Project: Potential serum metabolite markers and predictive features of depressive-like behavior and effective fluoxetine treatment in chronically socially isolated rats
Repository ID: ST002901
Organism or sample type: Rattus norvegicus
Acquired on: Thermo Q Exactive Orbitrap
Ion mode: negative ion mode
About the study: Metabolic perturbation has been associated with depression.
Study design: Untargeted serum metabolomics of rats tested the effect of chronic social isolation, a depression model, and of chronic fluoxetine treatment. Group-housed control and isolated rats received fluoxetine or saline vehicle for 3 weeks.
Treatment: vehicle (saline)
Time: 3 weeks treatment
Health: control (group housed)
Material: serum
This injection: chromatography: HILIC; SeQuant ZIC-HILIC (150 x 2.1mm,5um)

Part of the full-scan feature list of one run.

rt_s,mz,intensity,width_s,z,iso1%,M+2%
12,178.8813,4.4e4,14,-,-,-
26,138.0321,3.7e4,25,-,-,-
26,89.0471,1.2e4,28,-,-,-
37,92.9288,1.0e5,14,-,-,-
40,89.0289,1.6e4,25,-,-,-
51,79.9566,3.2e5,17,-,-,-
51,365.2351,1.7e5,20,-,-,-
54,353.2002,4.8e5,10,-,-,-
54,293.1421,1.5e5,13,-,-,-
57,309.2071,5.1e5,17,-,-,-
57,267.1600,3.9e5,10,-,-,-
57,110.9771,2.8e5,17,-,-,-
57,162.9835,2.6e5,17,-,-,-
57,233.1548,2.0e5,10,-,-,-
57,503.3388,6.2e4,23,-,-,-
57,277.1448,5.4e4,17,-,-,-
61,199.0983,4.7e5,17,-,-,-
61,138.0209,4.3e5,20,-,-,-
61,86.0001,4.0e5,13,-,-,-
61,121.0309,4.0e5,13,-,-,-
61,171.1037,3.2e5,20,-,-,-
61,255.1603,3.2e5,17,-,-,-
61,115.0414,3.1e5,20,-,-,-
61,257.1760,3.1e5,24,-,-,-
61,179.1086,2.7e5,24,-,-,-
61,158.0832,2.3e5,20,-,-,-
61,435.2750,2.2e5,17,-,-,-
61,183.1033,2.1e5,20,-,-,-
61,169.0879,2.1e5,20,-,-,-
61,377.2000,2.0e5,10,-,-,-
61,179.0721,1.8e5,17,-,-,-
61,83.0255,1.8e5,31,-,-,-
61,327.2177,1.8e5,17,-,-,-
61,283.1550,1.7e5,10,-,-,-
61,161.0248,1.6e5,17,-,-,-
61,253.1446,1.5e5,20,-,-,-
61,145.0505,1.5e5,20,-,-,-
61,287.2225,1.5e5,17,-,-,-
61,237.1136,1.2e5,23,-,-,-
61,477.3231,1.1e5,30,-,-,-
61,269.1757,1.1e5,24,-,-,-
61,125.0985,1.1e5,17,-,-,-
61,167.0722,1.0e5,23,-,-,-
61,139.1140,1.0e5,17,-,-,-
61,265.0712,8.5e4,14,-,-,-
61,389.2699,8.1e4,24,-,-,-
61,161.0466,8.1e4,23,-,-,-
61,155.0725,8.1e4,27,-,-,-
61,140.0365,7.5e4,20,-,-,-
61,449.2916,6.3e4,17,-,-,-
64,126.9372,4.6e5,17,-,-,-
64,66.0097,4.0e5,10,-,-,-
64,132.8691,3.7e5,17,-,-,-
64,857.5192,3.4e5,10,-,-,-
64,116.9085,3.2e5,17,-,-,-
64,118.9054,3.2e5,17,-,-,-
64,128.9343,3.2e5,14,-,-,-
64,116.9300,2.9e5,30,-,-,-
64,499.2931,2.7e5,13,-,-,-
64,231.9319,2.3e5,17,-,-,-
64,134.8662,2.1e5,14,-,-,-
64,135.9722,1.3e5,14,-,-,-
64,120.9025,1.2e5,24,-,-,-
64,128.0366,1.0e5,17,-,-,-
64,150.9922,2.6e4,30,-,-,-
67,96.0100,2.9e5,10,-,-,-
67,166.0155,9.8e4,17,-,-,-
67,256.0651,9.3e4,14,-,-,-
67,119.9483,3.4e4,17,-,-,-
71,218.1038,5.5e5,24,1,11,-
71,146.9671,9.7e4,17,-,-,-
71,254.0803,8.1e4,17,-,-,-
71,430.1271,3.8e4,17,-,-,-
71,140.0114,9.3e3,14,-,-,-
74,157.0880,5.3e5,14,-,-,-
74,121.0309,3.7e5,14,-,-,-
74,185.0828,3.0e5,14,-,-,-
74,215.1657,2.8e5,14,-,-,-
74,371.1993,1.7e5,10,-,-,-
74,281.0990,1.2e5,20,-,-,-
74,172.0414,1.2e5,17,-,-,-
74,447.1174,3.3e4,14,-,-,-
74,133.9930,1.7e4,17,-,-,-
78,195.0306,4.8e5,10,-,-,-
78,171.0672,2.1e5,10,-,-,-
78,137.0984,1.5e5,17,-,-,-
78,261.0438,1.2e5,17,-,-,-
78,221.0128,7.9e4,14,-,-,-
78,253.1447,7.3e4,10,-,-,-
78,63.9927,3.5e4,27,-,-,-
78,118.0173,2.8e4,20,-,-,-
78,208.0657,2.5e4,14,-,-,-
78,241.0489,2.2e4,17,-,-,-
78,62.9853,1.9e4,14,-,-,-
81,391.2854,3.9e5,10,-,-,-
81,233.0128,3.1e5,17,-,-,-
81,153.0569,3.0e5,13,-,-,-
81,299.2591,2.3e5,13,-,-,-
81,183.1034,2.1e5,17,-,-,-
81,225.1138,2.1e5,13,-,-,-
81,179.0723,1.4e5,13,-,-,-
81,215.1296,1.2e5,17,-,-,-
81,414.2134,1.1e5,14,-,-,-
81,122.0262,1.0e5,17,-,-,-
81,281.0126,9.4e4,17,-,-,-
81,169.0879,9.0e4,13,-,-,-
81,430.2080,6.6e4,13,-,-,-
81,149.0250,5.9e4,17,-,-,-
81,237.1138,5.2e4,13,-,-,-
81,251.1291,4.6e4,13,-,-,-
81,267.1241,3.7e4,13,-,-,-
81,140.9875,3.2e4,17,-,-,-
81,109.0421,1.7e4,20,-,-,-
84,130.0885,5.2e5,13,-,-,-
84,199.0983,4.1e5,13,-,-,-
84,135.0465,3.6e5,17,-,-,-
84,259.1185,3.6e5,7,-,-,-
84,127.0413,3.0e5,13,-,-,-
84,351.2176,3.0e5,13,-,-,-
84,113.0258,2.7e5,17,-,-,-
84,163.0412,2.5e5,26,-,-,-
84,125.9302,1.6e5,23,-,-,-
84,235.0286,1.5e5,10,-,-,-
84,217.1085,1.3e5,13,-,-,-
84,215.0931,1.3e5,16,-,-,-
84,255.1240,1.3e5,13,-,-,-
84,273.1707,1.2e5,10,-,-,-
84,194.0827,1.1e5,10,-,-,-
84,375.2177,1.0e5,10,-,-,-
84,223.0981,1.0e5,10,-,-,-
84,257.1398,1.0e5,13,-,-,-
84,369.2282,9.5e4,13,-,-,-
84,265.0717,8.5e4,17,-,-,-
84,353.2333,8.3e4,17,-,-,-
84,99.0461,7.8e4,24,-,-,-
84,213.1139,7.5e4,10,-,-,-
84,134.0008,6.8e4,13,-,-,-
84,269.1394,6.8e4,13,-,-,-
84,271.1551,6.1e4,10,-,-,-
84,283.1551,5.9e4,10,-,-,-
84,152.0364,5.6e4,13,-,-,-
84,403.1892,3.9e4,13,-,-,-
84,365.1970,3.9e4,10,-,-,-
84,153.0932,3.8e4,13,-,-,-
88,197.0826,7.3e4,13,-,-,-
88,101.0255,6.8e4,13,-,-,-
88,229.1082,5.8e4,10,-,-,-
88,128.0367,3.7e4,10,-,-,-
91,144.0677,5.3e5,16,-,-,-
91,159.0673,4.5e5,20,-,-,-
91,91.0043,3.2e5,62,-,-,-
91,156.0678,2.3e5,16,-,-,-
94,157.0515,3.7e5,6,-,-,-
94,79.9553,2.2e5,16,-,-,-
94,217.0718,2.0e5,20,-,-,-
94,162.9833,1.8e5,13,-,-,-
94,72.9932,1.5e5,19,-,-,-
97,126.9372,5.0e5,33,-,-,-
97,203.0568,3.6e5,10,-,-,-
97,120.9024,3.6e5,13,-,-,-
97,88.0413,2.9e5,20,-,-,-
97,160.8979,2.5e5,23,-,-,-
97,89.0117,2.5e5,13,-,-,-
97,162.8949,2.1e5,19,-,-,-
97,144.0465,2.1e5,20,-,-,-
97,89.0173,1.9e5,23,-,-,-
101,89.0017,4.3e5,16,-,-,-
101,89.0349,3.5e5,10,-,-,-
101,230.1036,2.7e5,20,-,-,-
101,85.0299,1.2e5,26,-,-,-
101,203.0932,1.0e5,23,-,-,-
101,257.0127,7.5e4,16,-,-,-
104,160.0625,4.8e5,10,-,-,-
104,245.0488,4.6e5,10,-,-,-
104,314.9735,3.7e5,16,-,-,-
104,186.0415,3.0e5,10,-,-,-
104,100.9346,1.7e5,42,-,-,-
104,142.0521,1.4e5,20,-,-,-
104,195.8117,7.6e4,23,-,-,-
107,474.1534,2.5e5,10,-,-,-
107,188.9504,2.4e5,33,-,-,-
107,324.0004,2.3e5,29,-,-,-
107,89.0359,1.7e5,26,-,-,-
107,221.0127,1.5e5,42,-,-,-
107,101.0255,1.1e5,13,-,-,-
107,276.0179,9.7e4,10,-,-,-
107,293.1062,8.6e4,10,-,-,-
107,134.9770,7.9e4,13,-,-,-
107,84.9911,5.0e4,36,-,-,-
107,185.1191,3.4e4,16,-,-,-
111,389.0911,4.4e5,13,-,-,-
111,253.0503,2.7e5,10,-,-,-
111,243.9921,1.5e5,13,-,-,-
111,89.0349,1.4e5,10,-,-,-
111,174.0778,9.3e4,13,-,-,-
111,251.0958,8.4e4,13,-,-,-
114,161.0466,2.9e5,16,-,-,-
114,188.0029,2.5e5,13,-,-,-
114,247.0280,1.7e5,23,-,-,-
114,279.0000,1.3e5,19,-,-,-
114,115.9221,6.6e4,29,-,-,-
114,255.9921,5.5e4,16,-,-,-
117,191.0028,1.9e5,10,-,-,-
117,125.0368,1.8e5,10,-,-,-
117,207.0125,1.7e5,10,-,-,-
117,302.0257,1.5e5,13,-,-,-
117,199.0076,1.3e5,13,-,-,-
117,127.0162,1.2e5,13,-,-,-
117,159.0308,7.8e4,26,-,-,-
117,429.1944,7.5e4,19,-,-,-
117,885.5501,7.5e4,39,1,62,-
117,289.0380,5.8e4,13,-,-,-
117,259.1188,4.6e4,10,-,-,-
117,353.0338,4.0e4,19,-,-,-
117,248.0961,4.0e4,13,-,-,-
117,238.0180,2.8e4,16,-,-,-
117,325.9961,2.5e4,26,-,-,-
120,231.0334,3.7e5,13,-,-,-
120,243.0332,3.4e5,13,1,16,-
120,152.9874,2.7e5,13,-,-,-
120,192.9818,2.7e5,13,-,-,-
120,177.0235,2.7e5,16,-,-,-
120,258.0443,2.1e5,13,-,-,-
120,274.0390,2.0e5,13,-,-,-
120,373.1325,2.0e5,13,-,-,-
120,273.0438,1.9e5,13,-,-,-
120,116.9299,1.4e5,26,-,-,-
120,293.0159,1.0e5,13,-,-,-
120,80.9655,6.9e4,26,-,-,-
120,162.8401,6.0e4,23,-,-,-
120,160.8430,5.0e4,49,-,-,-
120,217.1085,4.1e4,19,-,-,-
120,857.5189,3.8e4,26,-,-,-
120,119.9482,3.6e4,26,-,-,-
120,253.0753,2.4e4,13,-,-,-
124,235.0462,4.1e5,13,-,-,-
124,173.0827,8.4e4,16,-,-,-
124,201.9976,7.8e4,10,-,-,-
124,236.0963,7.5e4,13,-,-,-
124,278.9235,4.4e4,16,-,-,-
124,175.0255,4.1e4,16,-,-,-
124,339.1995,2.4e4,29,-,-,-
127,260.0598,8.2e4,13,-,-,-
127,261.0879,7.9e4,13,-,-,-
127,240.9814,6.2e4,10,-,-,-
130,250.0722,3.7e5,13,1,10,-
130,153.0204,1.2e5,13,-,-,-
130,173.0271,9.0e4,13,-,-,-
130,231.0876,7.0e4,13,-,-,-
130,146.9671,5.1e4,26,-,-,-
130,220.0651,4.3e4,19,-,-,-
130,653.3014,3.6e4,13,-,-,-
130,158.0832,3.1e4,29,-,-,-
130,114.9376,2.2e4,16,-,-,-
133,178.8813,5.6e5,29,-,-,-
133,190.0365,4.8e5,10,-,-,-
133,74.0249,2.7e5,13,-,-,-
133,180.8797,2.1e5,26,-,-,-
133,464.3013,6.8e4,13,-,-,-
133,162.0240,6.6e4,10,-,-,-
133,361.1505,6.1e4,16,-,-,-
133,187.0618,4.9e4,22,-,-,-
133,107.0515,4.3e4,20,-,-,-
133,159.8976,2.5e4,13,-,-,-
133,182.8750,2.4e4,26,-,-,-
133,320.1170,2.0e4,39,-,-,-
133,114.0572,1.9e4,19,-,-,-
136,96.9611,1.7e5,13,-,-,-
136,144.0313,1.3e5,13,-,-,-
136,89.0030,1.2e5,10,-,-,-
136,158.9021,8.3e4,13,-,-,-
136,293.0235,5.8e4,13,-,-,-
136,248.0601,5.6e4,16,-,-,-
136,423.0387,4.4e4,10,-,-,-
136,333.1553,3.3e4,22,-,-,-
136,149.0254,2.2e4,33,-,-,-
136,124.9563,1.8e4,23,-,-,-
140,99.0462,4.3e4,13,-,-,-
140,126.0209,1.3e4,27,-,-,-
143,89.0467,1.2e5,13,-,-,-
143,195.8115,6.6e4,23,-,-,-
143,79.9566,4.9e4,10,-,-,-
143,190.0518,3.3e4,20,-,-,-
143,367.0128,1.6e4,13,-,-,-
146,238.9692,4.8e5,13,-,-,-
146,160.0624,4.5e5,16,-,-,-
146,311.0230,4.2e5,13,-,-,-
146,349.0022,3.4e5,10,-,-,-
146,134.8959,2.5e5,30,-,-,-
146,215.1043,2.4e5,13,-,-,-
146,119.0514,1.8e5,13,-,-,-
146,216.0881,8.8e4,13,-,-,-
146,204.0882,7.8e4,23,-,-,-
146,101.0254,7.5e4,16,-,-,-
146,491.2287,6.7e4,13,-,-,-
146,239.0598,6.6e4,17,-,-,-
146,135.8959,3.1e4,27,-,-,-
146,115.0220,3.1e4,17,-,-,-
146,141.0206,2.8e4,30,-,-,-
146,179.0392,2.5e4,36,-,-,-
146,207.0514,2.4e4,33,-,-,-
149,116.0518,1.7e5,17,-,-,-
149,108.0467,1.6e5,13,-,-,-
149,363.0756,1.3e5,13,-,-,-
149,247.0282,1.2e5,13,-,-,-
149,259.1296,1.1e5,13,-,-,-
149,202.0728,1.1e5,13,-,-,-
149,249.0074,5.8e4,23,-,-,-
149,258.0079,5.7e4,17,-,-,-
149,169.0185,4.9e4,13,-,-,-
149,327.0111,3.8e4,13,-,-,-
149,157.0127,3.3e4,33,-,-,-
149,144.0677,3.0e4,40,-,-,-
149,201.0387,2.9e4,13,-,-,-
149,209.0131,2.6e4,20,-,-,-
149,249.0982,1.7e4,46,-,-,-
149,345.1553,1.4e4,20,-,-,-
153,253.0177,1.7e5,13,-,-,-
153,102.0207,1.5e5,27,-,-,-
153,198.0415,1.0e5,13,-,-,-
153,698.4490,7.2e4,13,-,-,-
153,98.0257,4.9e4,13,-,-,-
153,220.0653,3.1e4,13,-,-,-
153,148.9923,3.0e4,20,-,-,-
153,200.0572,2.1e4,23,-,-,-
153,357.1010,1.2e4,13,-,-,-
153,116.0446,8.8e3,17,-,-,-
156,670.4176,2.7e5,13,1,43,-
156,229.0178,2.0e5,13,1,10,-
156,210.0236,2.0e5,13,-,-,-
156,633.4374,1.4e5,13,-,-,-
156,218.0133,1.1e5,20,-,-,-
156,67.4935,1.0e5,13,-,-,-
156,496.2735,8.5e4,17,1,38,-
156,645.3957,8.3e4,13,-,-,-
156,218.0675,6.9e4,10,-,-,-
156,136.8928,6.3e4,27,-,-,-
156,356.1537,3.8e4,13,-,-,-
156,135.0309,3.1e4,36,-,-,-
156,262.9867,1.9e4,13,-,-,-
156,320.1537,1.5e4,13,-,-,-
156,144.9609,1.4e4,23,-,-,-
156,194.0827,1.2e4,20,-,-,-
160,605.4059,3.2e5,17,1,38,-
160,179.0028,1.2e5,10,-,-,-
160,188.9504,1.2e5,52,-,-,-
160,204.0882,1.1e5,13,-,-,-
160,345.1015,8.0e4,17,-,-,-
160,111.0213,7.9e4,17,-,-,-
160,315.0833,6.0e4,13,-,-,-
160,184.0622,4.3e4,33,-,-,-
160,153.0567,4.1e4,20,-,-,-
160,123.0465,2.4e4,13,-,-,-
163,785.3792,3.3e5,13,1,44,-
163,446.1222,2.6e5,13,-,-,-
163,203.9977,1.2e5,13,-,-,-
163,448.1189,7.1e4,13,-,-,-
163,306.9949,1.8e4,23,-,-,-
166,577.3745,4.7e5,13,1,35,-
166,137.0368,4.1e5,10,-,-,-
166,189.0583,3.3e5,10,-,-,-
166,165.0235,2.4e5,16,-,-,-
166,177.0413,2.3e5,13,-,-,-
166,145.0517,2.2e5,13,-,-,-
166,262.0026,1.8e5,13,-,-,-
166,102.0571,1.6e5,13,-,-,-
166,242.0131,1.2e5,13,-,-,-
166,105.0205,1.2e5,13,-,-,-
166,201.0234,1.1e5,23,-,-,-
166,203.0569,1.0e5,23,-,-,-
166,260.0233,1.0e5,13,-,-,-
166,436.0934,1.0e5,13,-,-,-
166,797.4151,8.5e4,10,-,-,-
166,124.0780,7.9e4,16,-,-,-
166,159.0308,7.3e4,13,-,-,-
166,173.0463,5.6e4,13,-,-,-
166,233.1034,5.3e4,26,-,-,-
166,290.0340,4.7e4,13,-,-,-
166,276.0543,4.2e4,23,-,-,-
166,138.0208,3.1e4,39,-,-,-
166,309.1014,3.1e4,20,-,-,-
166,160.0084,3.0e4,13,-,-,-
166,463.1130,2.9e4,13,-,-,-
166,334.1328,2.9e4,13,-,-,-
166,89.0424,2.4e4,13,-,-,-
166,185.1190,1.8e4,40,-,-,-
166,124.0416,1.7e4,17,-,-,-
166,69.0094,1.6e4,55,-,-,-
169,243.0641,3.6e5,13,-,-,-
169,398.1011,2.2e5,16,1,23,31
169,202.0728,1.8e5,13,-,-,-
169,234.0621,1.2e5,19,-,-,-
169,168.0675,1.2e5,16,-,-,-
169,245.0611,1.2e5,13,-,-,-
169,174.0779,8.4e4,29,-,-,-
169,392.0478,8.4e4,16,-,-,-
169,588.3396,7.7e4,13,-,-,-
169,89.0346,5.9e4,20,-,-,-
169,147.0309,4.6e4,36,-,-,-
169,191.0933,2.6e4,17,-,-,-
